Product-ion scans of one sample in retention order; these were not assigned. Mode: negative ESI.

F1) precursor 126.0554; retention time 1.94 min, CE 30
>50%: [42.000]

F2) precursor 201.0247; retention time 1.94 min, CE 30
>50%: [59.014]
10-50%: [112.041 157.037]
<10%: [41.999]

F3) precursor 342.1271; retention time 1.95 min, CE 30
>50%: [126.056]
10-50%: [109.076 153.068]

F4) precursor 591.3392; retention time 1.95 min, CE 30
>50%: [564.333 591.341]
<10%: [393.240 514.295 532.308]

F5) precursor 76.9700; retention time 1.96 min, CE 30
>50%: [59.969 76.970]

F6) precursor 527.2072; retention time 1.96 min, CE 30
>50%: [483.214]
10-50%: [291.192]
<10%: [253.090 273.189 331.268 423.286 454.216 455.207 464.323 478.323 478.350 527.203]

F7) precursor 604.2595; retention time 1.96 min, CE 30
>50%: [61.989 289.179 290.185 560.205 577.323]
10-50%: [129.059 253.086]

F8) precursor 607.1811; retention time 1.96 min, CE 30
>50%: [531.166]
<10%: [503.153 563.200 580.352 607.188]

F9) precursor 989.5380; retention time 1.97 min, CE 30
>50%: [397.135 673.347 929.496]
10-50%: [275.200 395.263 415.153 627.309 655.323 655.350 671.337 699.343 929.558 971.516 989.550]

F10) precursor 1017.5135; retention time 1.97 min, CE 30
>50%: [957.572]
10-50%: [275.202 301.219 379.122 397.137 655.334 673.337 681.346 699.360]
<10%: [415.153 700.351 937.513 957.613 1014.265]

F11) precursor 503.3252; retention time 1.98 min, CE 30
>50%: [476.312]
10-50%: [421.268]
<10%: [403.281]

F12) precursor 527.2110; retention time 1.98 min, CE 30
>50%: [483.217]
<10%: [253.096 291.194 455.224 468.174]

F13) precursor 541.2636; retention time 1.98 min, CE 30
>50%: [305.176]
10-50%: [243.178 253.092 287.162]
<10%: [41.000 109.065 143.035]

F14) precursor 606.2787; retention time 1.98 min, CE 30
>50%: [61.990 579.349]
10-50%: [491.336 505.349 579.367]

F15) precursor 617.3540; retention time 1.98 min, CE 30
>50%: [590.344 617.356]
<10%: [540.314 558.318]

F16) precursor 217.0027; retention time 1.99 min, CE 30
>50%: [59.014]
10-50%: [96.961 137.027 156.978]
<10%: [61.989 79.965 124.007 156.989]

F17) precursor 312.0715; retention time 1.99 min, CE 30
>50%: [94.982 112.037 139.052]
10-50%: [95.060 96.955 96.961 122.973]

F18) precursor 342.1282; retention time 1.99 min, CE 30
>50%: [126.056]
10-50%: [109.078 153.066]

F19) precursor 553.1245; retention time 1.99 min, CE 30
>50%: [153.070 442.095]
10-50%: [253.098 286.043 442.086]

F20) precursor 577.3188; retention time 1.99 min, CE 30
>50%: [462.303 550.330]
10-50%: [253.097 339.081 341.212 462.277 490.291 492.310 520.210]
<10%: [299.042 299.052 513.227]

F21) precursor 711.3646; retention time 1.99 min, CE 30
>50%: [607.163]

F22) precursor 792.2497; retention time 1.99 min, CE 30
>50%: [607.187]
10-50%: [531.160 671.466 742.530]
<10%: [230.072 331.254 531.178 607.227 619.345 718.563]

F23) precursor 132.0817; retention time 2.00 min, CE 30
>50%: [116.051]

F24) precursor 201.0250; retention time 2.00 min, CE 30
>50%: [59.014]
<10%: [61.988 121.035 141.043]

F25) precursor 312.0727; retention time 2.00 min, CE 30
>50%: [59.016 122.976 139.047 197.061]
10-50%: [72.991 112.042]

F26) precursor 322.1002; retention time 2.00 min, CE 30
>50%: [96.959 282.122]
<10%: [94.980 138.053]

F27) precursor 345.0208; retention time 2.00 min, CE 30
>50%: [79.956 157.992 172.002 172.011 250.038]
10-50%: [61.990 132.084 265.063 265.080]
<10%: [59.015 109.076 229.076]

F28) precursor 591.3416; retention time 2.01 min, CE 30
>50%: [564.332]
10-50%: [591.342]
<10%: [393.240 514.295 532.303]

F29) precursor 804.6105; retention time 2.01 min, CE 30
>50%: [730.579]
10-50%: [564.327 804.606]
<10%: [281.250 591.333 752.569]

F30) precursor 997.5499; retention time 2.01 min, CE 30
>50%: [997.564]
<10%: [843.646 937.578]

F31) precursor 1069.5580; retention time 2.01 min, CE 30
>50%: [1069.563]
<10%: [997.570]

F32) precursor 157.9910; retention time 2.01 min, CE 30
>50%: [79.958 94.029 157.988]
10-50%: [60.019 61.995]
<10%: [61.988]

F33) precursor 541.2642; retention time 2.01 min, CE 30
>50%: [305.177]
10-50%: [253.092]
<10%: [205.154 287.163]

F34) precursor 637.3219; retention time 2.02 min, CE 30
>50%: [464.317]
<10%: [555.282 557.227 593.337]

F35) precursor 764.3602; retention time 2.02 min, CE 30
>50%: [591.340]
10-50%: [564.335]
<10%: [478.328 690.526]

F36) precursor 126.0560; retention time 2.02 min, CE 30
>50%: [41.999]

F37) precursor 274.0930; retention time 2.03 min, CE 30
>50%: [138.055 150.056 152.035]
10-50%: [41.999 66.033 94.032 95.014 109.017 109.027 110.026 113.021 120.006 138.020 188.004]

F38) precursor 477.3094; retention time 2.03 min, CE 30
>50%: [450.300]
10-50%: [395.255]
<10%: [78.960]

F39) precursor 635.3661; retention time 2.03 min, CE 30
>50%: [608.357 635.367]
10-50%: [283.261 462.291 462.310 576.317]
<10%: [437.267 450.316 558.326 608.311]

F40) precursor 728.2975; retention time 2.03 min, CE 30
>50%: [555.285]
<10%: [525.480]

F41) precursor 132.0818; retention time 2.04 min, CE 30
>50%: [116.053]

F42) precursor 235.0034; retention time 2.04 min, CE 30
>50%: [61.988]

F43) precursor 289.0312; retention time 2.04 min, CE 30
>50%: [61.989]
10-50%: [182.043]
<10%: [72.994 94.064 96.958 138.055]

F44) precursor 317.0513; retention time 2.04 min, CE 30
>50%: [96.961]
10-50%: [61.986 79.959 95.957 124.041 171.062 175.044 185.030 185.047 255.237 317.047]
<10%: [116.928 159.027 213.061]

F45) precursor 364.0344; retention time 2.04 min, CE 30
>50%: [129.020]
10-50%: [79.957 124.042 163.012 172.006 181.094 191.018 202.022 252.054 279.060]
<10%: [85.033 99.009 136.005 175.025]

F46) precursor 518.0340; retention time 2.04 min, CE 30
>50%: [172.007 345.021]
10-50%: [157.994]
<10%: [112.044 211.999 345.127]

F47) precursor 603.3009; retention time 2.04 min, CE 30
>50%: [253.086 289.180 603.297]
10-50%: [271.172 273.194 288.168 307.192 436.275 576.342]
<10%: [61.992 129.055 172.005 182.024]

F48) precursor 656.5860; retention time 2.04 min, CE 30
>50%: [59.013 483.268 577.249]
10-50%: [577.222]

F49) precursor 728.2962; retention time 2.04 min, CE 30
>50%: [555.285]

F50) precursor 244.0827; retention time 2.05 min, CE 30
>50%: [92.050]
<10%: [164.031]

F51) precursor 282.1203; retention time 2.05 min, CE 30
>50%: [96.960]
10-50%: [61.989 124.010 156.035 204.010]

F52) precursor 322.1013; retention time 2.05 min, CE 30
>50%: [96.961 282.119]
<10%: [79.956 94.984 138.054 281.233]

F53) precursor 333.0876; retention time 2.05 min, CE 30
>50%: [96.959]
10-50%: [109.078 126.055 153.066 153.091 156.978 172.008 175.008 216.162 253.189 271.206]
<10%: [173.996 184.985 187.150]

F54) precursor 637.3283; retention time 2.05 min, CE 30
>50%: [464.317]
10-50%: [464.278]
<10%: [555.289 610.374]

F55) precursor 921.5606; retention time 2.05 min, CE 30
>50%: [921.561]
<10%: [464.331 748.527 861.540 903.499 903.537 903.571 903.589]

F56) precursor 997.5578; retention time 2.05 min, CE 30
>50%: [997.562]
<10%: [921.548 937.552 994.383]

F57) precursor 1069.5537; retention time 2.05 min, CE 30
>50%: [1069.564]
<10%: [997.567]

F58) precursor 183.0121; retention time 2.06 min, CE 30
>50%: [68.999 109.020 153.005]
10-50%: [61.988 70.035]

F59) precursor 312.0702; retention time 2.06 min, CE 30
>50%: [122.975 139.050 171.999]
10-50%: [61.989 95.063 112.041 112.048 197.059 222.044]
<10%: [79.955]

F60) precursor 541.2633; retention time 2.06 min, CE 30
>50%: [305.174]
10-50%: [253.092 287.161]
<10%: [75.009 113.025 139.040 161.043 187.152 293.087]

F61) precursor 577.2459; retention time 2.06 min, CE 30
>50%: [462.297 550.316]
10-50%: [253.092 289.062 299.047 339.078 486.218 513.256 550.294]
<10%: [161.999 305.171 339.094 436.284]

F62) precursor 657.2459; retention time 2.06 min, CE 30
>50%: [577.242]
<10%: [513.247 657.253]

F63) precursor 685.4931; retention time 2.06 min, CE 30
>50%: [685.494]
<10%: [578.252 622.285 657.498 657.532]

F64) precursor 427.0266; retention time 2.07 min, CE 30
>50%: [59.016 61.988 157.989 172.006]
10-50%: [79.958 148.011 153.046 209.055 210.082 345.027]

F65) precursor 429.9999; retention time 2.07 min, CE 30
>50%: [172.007]
10-50%: [59.012 61.989 112.039 138.061 157.990 345.023]

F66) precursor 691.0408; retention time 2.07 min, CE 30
>50%: [345.023]
10-50%: [343.934 464.296]
<10%: [157.990 172.009 265.060]

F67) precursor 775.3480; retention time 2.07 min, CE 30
>50%: [577.235]
10-50%: [577.258 621.266]
<10%: [326.207 608.185 631.467 775.344]

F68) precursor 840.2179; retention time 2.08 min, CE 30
>50%: [667.207]
10-50%: [279.058 587.235 607.187 667.246 766.518 766.547 766.576 778.552 780.578 780.610 790.532 822.597]
<10%: [607.157]

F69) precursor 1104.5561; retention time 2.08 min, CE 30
>50%: [655.314 931.519]
10-50%: [931.558]

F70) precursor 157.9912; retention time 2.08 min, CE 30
>50%: [79.957 94.032]
10-50%: [61.991 157.993]
<10%: [66.037]

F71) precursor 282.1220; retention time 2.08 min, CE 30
>50%: [96.959]
<10%: [87.008]

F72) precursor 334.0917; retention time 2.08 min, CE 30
>50%: [96.960 294.117]
10-50%: [65.998 79.964 157.995 172.006]

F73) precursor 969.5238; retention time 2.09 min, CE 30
>50%: [969.523]
<10%: [275.213 301.223 379.111 633.333 655.326 673.344 720.527 895.701 909.533 909.569]

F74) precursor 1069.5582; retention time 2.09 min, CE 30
>50%: [1069.564]

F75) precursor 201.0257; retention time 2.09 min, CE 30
>50%: [59.014]
<10%: [61.990 114.058]

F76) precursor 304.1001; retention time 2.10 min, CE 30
>50%: [96.961]
10-50%: [241.029]
<10%: [61.985 214.014 215.032]

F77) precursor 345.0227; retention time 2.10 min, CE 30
>50%: [172.006]
10-50%: [79.957 157.990]
<10%: [250.047 265.066]

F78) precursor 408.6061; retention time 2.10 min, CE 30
>50%: [282.121]
10-50%: [96.957]
<10%: [61.989 158.085]

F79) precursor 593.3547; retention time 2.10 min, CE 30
>50%: [566.347 593.354]
10-50%: [516.318 534.330 566.380]
<10%: [395.253 516.296 534.286 547.319 566.301]

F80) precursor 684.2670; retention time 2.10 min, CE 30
>50%: [577.237]
<10%: [61.989 558.263 621.273]

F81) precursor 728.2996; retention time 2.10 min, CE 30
>50%: [555.283]

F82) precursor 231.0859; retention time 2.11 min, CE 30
>50%: [151.039]
10-50%: [61.989]

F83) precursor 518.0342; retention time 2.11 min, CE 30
>50%: [345.018]
10-50%: [157.996 172.006 265.068]
<10%: [156.069 436.264]

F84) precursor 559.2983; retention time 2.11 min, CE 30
>50%: [559.292]
10-50%: [331.262]
<10%: [112.036 156.066 253.091 331.240 331.283 532.304]

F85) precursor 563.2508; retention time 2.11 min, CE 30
>50%: [464.305 483.285]
10-50%: [172.009 228.077 253.086 267.198 519.247]

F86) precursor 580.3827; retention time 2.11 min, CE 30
>50%: [172.008 303.234 479.301]
10-50%: [157.987 175.064 265.065 281.232 345.006 461.298 479.284]
<10%: [59.018]

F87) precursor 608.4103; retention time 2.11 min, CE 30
>50%: [507.334 532.173]
10-50%: [489.308 504.172 507.310 531.154 532.143 564.192 564.203]
<10%: [59.015 172.005 331.264 435.247 549.335]

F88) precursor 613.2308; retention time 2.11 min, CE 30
>50%: [613.228]
10-50%: [317.208 537.196 581.222]
<10%: [61.987 253.085 554.275]

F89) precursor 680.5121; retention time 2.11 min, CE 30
>50%: [653.502 680.514]

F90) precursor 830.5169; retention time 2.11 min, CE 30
>50%: [657.501 756.581 780.597]
10-50%: [653.520 657.538 680.525 709.525 710.502 756.617 778.583 830.518]
<10%: [303.229 653.484 768.579]

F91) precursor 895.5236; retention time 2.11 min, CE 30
>50%: [722.518]
10-50%: [821.584 821.635]
<10%: [722.573 756.603]

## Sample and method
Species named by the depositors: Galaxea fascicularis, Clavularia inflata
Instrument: ABI Sciex 6600 TripleTOF
Study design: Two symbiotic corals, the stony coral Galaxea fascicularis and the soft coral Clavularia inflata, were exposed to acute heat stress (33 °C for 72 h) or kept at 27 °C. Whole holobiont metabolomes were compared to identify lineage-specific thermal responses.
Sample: treatment: control (27 °C); time: 72 h; material: whole coral holobiont; method: HILIC, negative mode
Title: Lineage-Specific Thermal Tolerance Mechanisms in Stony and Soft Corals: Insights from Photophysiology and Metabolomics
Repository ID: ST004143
